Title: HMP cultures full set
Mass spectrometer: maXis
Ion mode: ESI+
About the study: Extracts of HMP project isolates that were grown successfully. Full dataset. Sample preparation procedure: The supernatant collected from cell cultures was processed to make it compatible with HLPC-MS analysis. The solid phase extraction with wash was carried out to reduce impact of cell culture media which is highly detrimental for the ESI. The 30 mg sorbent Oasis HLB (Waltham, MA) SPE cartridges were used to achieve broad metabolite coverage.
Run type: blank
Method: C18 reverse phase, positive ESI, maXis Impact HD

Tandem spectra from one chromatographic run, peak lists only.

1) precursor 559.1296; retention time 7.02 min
559.1329 100
373.0975 6
384.9180 5
263.9866 5
326.9651 5
537.9496 5
158.9820 4
225.0532 4
357.0495 4
209.0275 4
370.7739 4
557.1742 4
483.9969 4
409.8604 4
112.0873 4
283.9642 4
298.0864 4
361.0239 4
193.0265 4
557.1398 4
227.9912 3
265.0657 3
347.8115 3
372.8498 3
514.9836 3
109.1018 3
223.0645 3
402.9717 3

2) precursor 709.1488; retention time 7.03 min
709.1478 100
225.0441 6
356.0745 3
357.0639 3
355.0678 2
431.0873 2
227.0439 2
373.0924 2
303.0286 2
223.0693 2
371.1036 2
285.0036 1
707.1539 1
694.3951 1
266.9971 1
286.0088 1
372.0976 1
253.9680 1
299.0658 1
502.9770 1
75.0301 1
207.0338 1
268.0065 1
92.0545 1
279.9748 1
499.0190 1
172.0977 1
374.1017 1

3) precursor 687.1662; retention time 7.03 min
355.0714 100
371.0994 51
223.0600 42
299.0590 40
357.0674 31
285.0100 24
356.0608 17
429.0900 17
372.1055 15
224.0672 14
430.0947 13
283.0259 13
281.0504 13
297.0869 12
225.0482 11
267.0039 10
207.0287 10
268.9804 9
300.0645 9
373.1064 9
286.0174 9
359.0290 8
227.0342 7
400.8123 7
431.0884 7
373.0813 7
687.1764 7
209.0192 6

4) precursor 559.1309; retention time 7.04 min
559.1335 100
211.0975 8
557.1377 7
82.9533 6
137.1339 6
339.9712 6
418.9904 6
191.9518 5
375.0908 5
403.7430 5
135.9706 5
397.0631 5
479.0379 5
209.9142 4
185.8917 4
287.0060 4
288.0055 4
167.9363 4
515.1216 4
195.9692 3
476.0039 3
490.1405 3
207.0333 3
384.7398 3
427.9343 3
465.8926 3
284.0270 3
390.9525 3

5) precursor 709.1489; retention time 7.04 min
709.1498 100
357.0692 6
372.1110 3
225.0618 2
301.0592 2
360.0051 2
149.0437 2
400.9923 2
223.0669 2
493.7899 2
283.0403 2
458.9719 2
227.0316 2
355.0977 2
374.8722 2
207.0267 2
613.9011 2
706.1929 2
208.0197 2
215.9973 2
587.7266 2
285.0136 1
531.0419 1
549.9173 1
681.5293 1
707.1889 1
260.0100 1
342.9922 1

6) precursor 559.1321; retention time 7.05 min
559.1326 100
416.0579 5
356.0777 4
240.8647 4
353.9268 3
360.0605 3
207.0330 3
284.8233 3
390.7207 3
137.0402 3
417.9334 3
510.3041 3
157.0831 2
225.0459 2
240.8233 2
262.1205 2
498.7799 2
130.0536 2
345.8717 2
443.3781 2
503.1017 2
556.1294 2
382.8236 2
190.0714 2
211.0518 2
489.0549 2
227.9306 2
413.9799 2

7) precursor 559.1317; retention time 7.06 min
559.1303 100
285.0171 5
557.1951 5
82.9452 5
224.0713 4
557.1526 4
266.0142 4
272.9203 4
175.1264 4
239.1014 4
357.0601 3
403.8613 3
429.8392 3
434.9553 3
544.8271 3
463.0173 3
151.9810 3
238.9760 3
401.0576 3
505.0840 3
125.0314 3
223.0636 3
432.9930 3
149.0396 3
225.0426 3
366.8846 3
401.7606 3
167.0541 3

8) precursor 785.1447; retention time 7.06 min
785.1466 100
415.0321 22
101.0749 15
329.9765 15
697.1967 14
233.1277 13
360.0144 13
465.7783 12
783.1082 12
168.0359 12
433.0392 12
277.1371 10
742.9966 10
196.9304 10
346.1682 10
563.0910 10
765.9560 10
204.0925 9
342.7637 9
343.8370 9
346.9777 9
436.9308 9
490.0615 9
669.0935 9
783.2012 9
360.7658 8
368.7198 8
224.0621 7

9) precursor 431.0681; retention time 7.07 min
344.9739 100
285.0070 47
415.0323 47
416.0317 25
355.0650 22
346.9765 19
268.9840 17
270.9810 15
286.0120 13
299.0627 12
91.0566 11
345.9792 10
357.0851 10
283.0341 10
301.0537 10
332.0971 9
171.0135 9
327.9638 9
253.1080 8
416.9968 7
167.0491 7
267.0060 7
296.9379 7
345.8896 7
284.0153 7
192.8985 6
194.8702 6
304.0255 6

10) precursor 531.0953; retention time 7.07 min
531.1017 100
415.0376 19
184.8890 19
131.0303 18
192.0874 16
394.0222 15
83.0487 12
400.8338 12
529.1204 11
330.8018 10
378.1857 9
402.9677 9
299.0421 8
266.7953 8
386.7896 8
470.2319 8
407.2804 7
465.0669 7
377.2168 6
428.8423 6
506.8692 6
514.1370 6
482.7736 5

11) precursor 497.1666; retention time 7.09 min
497.1684 100
357.0743 8
426.7563 7
109.1017 7
115.9681 7
298.9503 7
399.0726 6
431.0005 6
468.9568 6
360.9279 6
151.1503 5
246.0539 5
355.0769 5
343.9982 5
384.9680 5
429.0648 5
231.0407 4
235.1601 4
283.0274 4
353.2865 4
270.8644 4
443.1609 4
163.0619 4
280.9601 4
260.9373 4
315.9205 4
355.1151 4
223.0978 4

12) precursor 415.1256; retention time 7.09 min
355.0726 100
285.0106 21
357.0629 19
359.0340 15
356.0588 13
373.0810 10
375.0777 10
266.9976 9
268.9765 9
208.0332 7
122.1114 7
257.7907 7
342.0208 7
346.9684 7
231.9888 6
310.9467 6
287.9178 6
91.0423 6
283.9569 6
373.0484 6
332.9408 5
286.0004 5
109.0698 5
269.2963 5
189.0115 4
247.9479 4
413.2897 4
75.0412 4

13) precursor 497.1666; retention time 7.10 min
497.1670 100
357.0679 5
284.8063 5
239.0962 3
342.8408 3
240.0156 2
476.7666 2
139.9790 2
400.7906 2
324.8965 2
418.0258 2
432.9582 2
495.3564 2
287.0098 2
377.7849 2
428.6746 2
495.2089 2
122.0984 2
211.0920 2
253.9401 2
316.7504 2
295.8966 2
298.9425 2
405.0181 2
278.2057 2
330.9893 2
336.7997 2
450.6646 2

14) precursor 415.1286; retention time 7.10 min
355.0695 100
285.0099 40
268.9771 24
356.0707 20
359.0279 17
357.0574 16
413.0835 11
135.9704 10
268.0063 10
283.0219 9
91.0569 9
329.0248 7
123.1179 7
288.0703 7
75.0448 7
250.9550 7
304.0058 7
381.2857 7
135.0055 6
287.0090 6
373.1842 6
222.9279 5
225.0070 5
332.9483 5
345.9749 5
158.1281 5
225.8307 5
299.0629 5

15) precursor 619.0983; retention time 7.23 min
619.0997 100
245.9343 7
247.9289 6
476.0244 6
393.9657 5
559.1313 5
617.1928 4
234.9343 4
414.7756 4
455.9720 4
343.0066 4
503.1224 4
87.0794 4
349.1679 4
285.0571 3
617.2228 3
248.8447 3
406.9646 3
438.8286 3
148.0591 3
309.3327 3
417.0371 3
561.1298 3
576.9905 3
614.2863 3
224.0464 3
329.9464 3
616.2153 3

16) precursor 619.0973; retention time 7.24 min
619.0983 100
617.1730 2
565.0757 2
299.0679 2
297.0837 2
617.4735 2
477.9718 1
91.0595 1
496.0319 1
337.1078 1
546.7623 1
558.6048 1
206.9876 1
267.1152 1
617.2089 1
87.0570 1
149.9466 1
452.7541 1
617.4052 1
116.9554 1
273.8574 1
288.0512 1
288.9486 1
213.9804 1
357.0656 1
228.9097 1
484.0103 1
535.5689 1

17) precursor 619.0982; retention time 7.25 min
619.0944 100
616.1421 2
204.9726 2
616.2220 2
617.2076 2
195.0387 2
207.0222 2
270.9233 2
344.9751 2
417.0252 1
507.9872 1
138.0931 1
145.1279 1
205.0768 1
299.1039 1
301.0688 1
327.1798 1
494.5929 1
99.0813 1
220.1343 1
595.9748 1
442.7892 1
479.7249 1
145.8919 1
285.9487 1
457.9881 1
471.1380 1
225.9297 1

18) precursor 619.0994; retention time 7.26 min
619.0983 100
617.1768 4
393.9707 4
617.3738 4
404.1439 3
246.9338 3
180.9732 3
403.0030 2
514.7062 2
87.9748 2
298.0828 2
415.9720 2
433.1326 2
440.7113 2
364.7951 2
476.9976 2
357.0769 2
558.4154 2
362.0269 2
373.9340 2
403.0707 2
435.0526 2
218.9884 2
301.1423 2
359.0341 2
190.8920 2
285.9410 2
535.2079 2

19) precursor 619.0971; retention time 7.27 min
619.0997 100
616.1725 8
560.1384 8
472.1281 8
617.1536 8
433.1441 7
235.9603 7
351.9483 7
539.9943 7
136.0594 6
228.0441 6
320.9127 6
97.0387 6
125.0310 6
361.7868 6
422.9615 6
197.0767 5
173.9805 5
227.9259 5
464.3105 5
210.9287 5
300.7946 5
361.0247 5
393.9624 5
494.0201 5
558.0329 5
325.1945 5
511.1779 5

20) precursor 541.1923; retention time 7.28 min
541.1924 100
283.2826 27
282.2831 26
361.0223 17
89.0562 16
299.0526 13
539.1372 12
227.0366 10
287.0076 9
191.0200 9
372.1062 9
538.2000 9
162.9992 8
373.1161 8
223.0678 8
225.0431 8
281.2978 8
299.3066 8
413.0067 8
162.0125 7
300.0583 7
343.0632 7
283.1642 7
300.3010 7
358.0816 7
493.8975 7
514.7693 6
539.1832 6

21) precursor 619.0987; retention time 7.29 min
619.0975 100
617.1889 6
125.9919 5
224.0714 5
359.0228 5
581.0975 4
565.0662 4
558.0426 4
616.1068 4
222.9862 4
182.9803 3
393.9723 3
616.1721 3
169.0529 3
254.9224 3
287.0739 3
467.6647 3
617.1476 3
208.9613 3
221.9401 3
226.0522 3
291.2632 3
475.9971 3
480.9733 3
247.9343 3
289.0949 3
495.0464 3
560.0457 3

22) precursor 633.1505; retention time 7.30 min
633.1502 100
357.0738 4
301.0585 3
225.0404 2
630.1707 2
373.0996 2
287.0079 2
374.1055 2
225.0683 2
207.0289 1
285.0118 1
91.0565 1
431.0909 1
630.2141 1
266.0360 1
355.0759 1
351.2520 1
80.9481 1
372.1024 1
323.8428 1
429.0604 1
604.9574 1
356.6977 1
631.1912 1
97.0953 1
415.0184 1
179.9686 1
215.0861 1

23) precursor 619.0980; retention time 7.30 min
619.0977 100
301.0602 3
359.0423 3
617.1764 3
308.9232 2
507.0848 2
207.0367 2
346.9778 2
245.9375 2
331.9480 2
560.1254 2
330.9702 2
347.7979 2
209.1595 2
186.9678 2
227.9171 1
102.0777 1
540.0079 1
565.0635 1
480.2247 1
210.9172 1
222.0822 1
299.0793 1
93.0525 1
131.0891 1
227.0421 1
394.9821 1
135.0554 1

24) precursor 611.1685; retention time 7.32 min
355.0694 100
371.1003 90
285.0091 57
223.0638 55
225.0436 45
299.0613 33
356.0702 32
266.9994 30
372.1022 29
207.0329 21
357.0700 19
359.0269 19
373.0933 18
429.0876 17
445.1230 14
268.9810 13
167.0557 13
300.0605 12
191.0014 11
281.0524 11
283.0321 10
91.0570 10
209.0107 10
224.0621 10
286.0110 9
226.0460 9
287.0092 9
297.0804 8

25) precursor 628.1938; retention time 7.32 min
371.1016 100
225.0435 82
355.0698 76
223.0636 64
299.0618 57
285.0106 38
372.1022 30
266.9979 24
356.0705 23
429.0877 21
297.0829 21
300.0623 18
207.0309 16
281.0512 15
445.1205 15
226.0434 14
224.0630 14
283.0305 13
373.1001 13
359.0285 13
357.0695 11
268.9782 11
286.0117 11
301.0610 10
149.0449 9
209.0151 9
265.0186 8
167.0543 7

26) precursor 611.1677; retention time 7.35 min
355.0694 100
371.1010 95
225.0426 57
223.0633 52
285.0094 48
266.9987 37
299.0614 36
356.0704 31
372.1011 30
429.0884 21
207.0319 21
281.0506 18
357.0673 17
373.0974 17
268.9790 16
359.0279 15
445.1188 15
149.0445 13
209.0111 13
286.0099 12
226.0431 11
191.0003 10
224.0640 10
283.0311 10
167.0549 9
267.9987 9
300.0623 8
297.0821 8

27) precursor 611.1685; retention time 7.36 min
355.0702 100
371.1014 97
225.0431 58
223.0634 54
285.0101 51
299.0616 36
266.9992 33
356.0709 30
372.1019 30
429.0888 20
207.0318 20
281.0508 17
373.0977 17
357.0685 15
268.9807 15
359.0285 15
445.1207 13
209.0119 12
149.0441 12
286.0099 11
167.0556 11
300.0616 10
226.0435 10
224.0646 9
283.0316 9
191.0008 9
297.0820 8
267.9991 8

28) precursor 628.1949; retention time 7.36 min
371.1018 100
225.0429 76
355.0702 75
223.0638 69
299.0618 63
285.0100 43
372.1018 32
266.9994 26
207.0323 25
281.0509 23
356.0697 22
297.0817 20
429.0888 18
373.0970 17
224.0652 15
359.0276 15
300.0614 14
226.0428 14
445.1194 13
283.0320 12
149.0437 12
268.9792 11
209.0131 11
190.9997 11
227.0384 10
357.0678 10
286.0090 10
167.0548 9

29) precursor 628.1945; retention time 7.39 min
371.1008 100
355.0698 77
223.0625 60
225.0437 38
372.1022 33
299.0627 28
356.0717 25
297.0811 22
445.1200 19
373.0961 18
285.0085 18
357.0695 17
429.0887 17
281.0493 14
207.0323 13
224.0626 12
267.0002 11
430.0893 11
226.0449 10
359.0279 10
298.0839 9
167.0546 8
300.0625 8
268.9797 7
446.1199 7
283.0300 7
149.0448 6
447.1205 6

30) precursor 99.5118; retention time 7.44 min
97.0092 100
88.0042 68
98.0066 20
92.9464 10
83.9968 7
